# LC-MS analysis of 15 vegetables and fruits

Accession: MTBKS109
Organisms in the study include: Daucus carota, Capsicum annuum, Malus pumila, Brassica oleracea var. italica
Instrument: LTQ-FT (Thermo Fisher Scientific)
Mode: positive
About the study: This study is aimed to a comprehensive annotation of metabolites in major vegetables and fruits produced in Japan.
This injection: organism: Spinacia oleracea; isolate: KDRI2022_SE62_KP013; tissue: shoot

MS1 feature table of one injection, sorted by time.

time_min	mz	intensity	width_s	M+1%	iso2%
36.29	847.068	9.2e4	22	-	-
36.29	1125.862	8.6e4	22	-	-
36.37	1176.117	8.6e4	17	-	-
36.43	1127.309	8.7e4	12	-	-
36.43	263.139	2.9e4	66	-	-
36.50	607.202	1.1e5	34	-	-
36.50	635.141	8.5e4	12	-	-
36.50	398.202	6.7e4	12	-	-
36.50	804.293	4.0e4	17	-	-
36.50	367.160	1.9e4	17	-	-
36.57	310.223	7.8e4	17	-	-
36.57	657.215	6.2e4	21	-	-
36.57	369.175	5.4e4	17	-	-
36.57	441.270	3.8e4	17	-	-
36.63	408.180	1.0e5	18	-	-
36.63	566.245	6.2e4	14	-	-
36.63	519.170	5.1e4	22	-	-
36.63	440.147	2.4e4	14	-	-
36.72	626.213	6.0e4	34	29	-
36.72	330.101	2.7e4	19	-	-
36.80	772.535	1.2e5	21	-	-
36.80	487.192	1.2e5	16	-	-
36.80	528.277	9.9e4	16	37	-
36.80	265.155	7.8e4	21	-	-
36.80	414.197	3.9e4	16	-	-
36.80	731.626	1.5e4	30	-	-
36.80	249.206	1.4e4	43	-	-
36.89	471.186	5.7e4	25	-	-
36.99	671.182	9.5e4	20	-	-
37.08	648.254	7.1e4	20	-	-
37.08	451.163	4.6e4	20	-	-
37.14	501.756	4.4e4	39	67	-
37.30	747.083	1.9e5	32	-	-
37.30	748.639	1.7e5	19	-	-
37.30	843.094	1.7e5	19	-	-
37.30	964.819	1.5e5	19	-	-
37.30	671.957	1.4e5	19	-	-
37.30	962.242	1.4e5	19	-	-
37.30	959.669	1.1e5	19	-	-
37.30	245.185	1.0e5	23	-	-
37.30	1120.608	9.1e4	32	-	-
37.30	847.067	8.2e4	23	-	-
37.30	698.042	7.1e4	18	-	-
37.30	670.705	6.8e4	26	-	-
37.30	1124.096	6.4e4	22	-	-
37.38	745.533	3.4e4	23	-	-
37.38	839.164	2.4e4	30	-	-
37.38	674.063	1.7e4	32	-	-
37.46	451.171	1.1e5	12	-	-
37.46	751.244	8.8e4	26	-	-
37.46	538.217	5.3e4	21	-	-
37.46	559.144	2.9e4	30	-	-
37.52	819.218	5.7e4	11	-	-
37.52	671.184	4.4e4	9	-	-
37.52	1177.445	2.9e4	14	145	-
37.52	1162.432	2.6e4	11	-	-
37.57	1154.434	1.0e5	11	-	-
37.57	1154.100	1.0e5	11	55	-
37.57	1154.768	6.3e4	11	-	-
37.57	431.155	4.8e4	23	-	-
37.57	950.352	4.5e4	11	145	-
37.57	821.586	2.6e4	10	-	-
37.57	969.696	2.5e4	11	-	-
37.61	565.250	7.3e4	18	-	-
37.61	441.116	5.4e4	23	-	-
37.61	582.275	3.8e4	10	-	-
37.61	547.240	3.4e4	10	-	-
37.61	378.166	2.6e4	14	-	-
37.61	610.567	2.2e4	30	-	-
37.61	568.241	2.0e4	18	-	-
37.61	431.249	1.5e4	14	-	-
37.64	833.233	1.1e5	14	41	-
37.64	402.176	5.0e4	16	-	-
37.64	501.162	3.1e4	14	-	-
37.64	295.103	1.6e4	11	-	-
37.64	396.186	1.5e4	16	-	-
37.69	395.074	9.4e4	25	-	-
37.69	195.065	2.9e4	21	-	-
37.69	405.138	1.7e4	16	-	-
37.75	1049.058	3.5e4	19	-	-
37.75	846.064	1.5e4	14	-	-
37.84	668.262	1.9e5	20	-	-
37.84	775.418	9.8e4	16	-	-
37.84	1048.717	3.9e4	29	56	-
37.93	683.146	1.5e5	20	-	-
37.93	458.166	1.1e5	24	-	-
37.93	1007.716	9.0e4	20	-	-
37.93	496.121	5.8e4	20	-	-
37.93	670.368	4.1e4	22	-	-
38.02	280.081	1.1e5	30	-	-
38.02	521.202	9.4e4	25	-	-
38.02	508.203	4.1e4	35	-	-
38.09	995.267	1.9e5	20	-	-
38.09	996.258	7.8e4	20	-	-
38.09	878.111	7.2e4	20	89	-
38.09	878.860	4.4e4	20	-	-
38.09	529.132	4.1e4	25	-	-
38.09	877.863	3.1e4	20	-	-
38.17	878.361	8.4e4	20	-	-
38.26	1025.382	1.2e5	15	125	-
